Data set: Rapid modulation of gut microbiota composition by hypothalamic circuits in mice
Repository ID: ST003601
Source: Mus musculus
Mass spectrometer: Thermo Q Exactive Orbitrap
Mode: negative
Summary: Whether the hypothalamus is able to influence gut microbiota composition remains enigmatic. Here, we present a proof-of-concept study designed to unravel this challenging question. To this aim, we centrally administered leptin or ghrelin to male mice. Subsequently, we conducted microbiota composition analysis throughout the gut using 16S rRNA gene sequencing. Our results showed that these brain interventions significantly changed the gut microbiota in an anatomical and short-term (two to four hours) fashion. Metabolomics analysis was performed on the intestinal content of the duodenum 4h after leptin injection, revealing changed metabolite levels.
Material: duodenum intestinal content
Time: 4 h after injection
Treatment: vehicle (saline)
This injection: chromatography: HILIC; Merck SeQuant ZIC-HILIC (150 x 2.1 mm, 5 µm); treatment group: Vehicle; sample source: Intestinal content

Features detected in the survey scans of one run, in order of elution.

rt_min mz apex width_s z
12.40 191.021 3.3e4 39 -
12.40 201.002 3.1e4 26 -
12.45 235.954 2.9e5 29 -
12.45 208.935 1.5e5 23 -
12.45 230.034 1.1e5 13 -
12.45 188.982 1.0e5 29 -
12.45 94.973 6.8e4 90 -
12.45 119.948 6.3e4 26 -
12.45 126.021 4.9e4 161 -
12.50 238.068 2.7e5 13 -
12.50 243.060 1.5e5 10 -
12.50 260.049 1.2e5 13 -
12.50 526.214 1.1e5 13 -
12.50 130.063 1.0e5 116 -
12.50 165.042 9.1e4 141 -
12.50 232.925 4.2e4 29 -
12.56 300.049 1.7e5 19 -
12.56 331.126 1.5e5 10 -
12.56 173.010 4.5e4 125 -
12.56 236.005 4.0e4 77 -
12.56 400.279 3.4e4 29 -
12.61 242.076 6.8e5 10 -
12.61 210.066 3.0e5 19 -
12.61 133.021 1.0e5 35 -
12.61 304.115 5.7e4 26 -
12.61 84.010 5.7e4 80 -
12.61 144.068 4.8e4 61 -
12.67 389.144 3.4e5 10 -
12.67 569.269 2.2e5 13 -
12.67 303.131 6.6e4 29 -
12.67 91.991 6.1e4 55 -
12.72 282.036 6.7e5 16 -
12.72 301.017 5.5e5 13 -
12.72 115.005 3.1e5 119 -
12.72 152.997 4.6e4 16 -
12.72 233.936 3.2e4 48 -
12.78 246.109 4.9e5 13 -
12.78 514.262 2.4e5 13 -
12.78 78.958 2.0e5 16 -
12.78 487.244 1.2e5 16 -
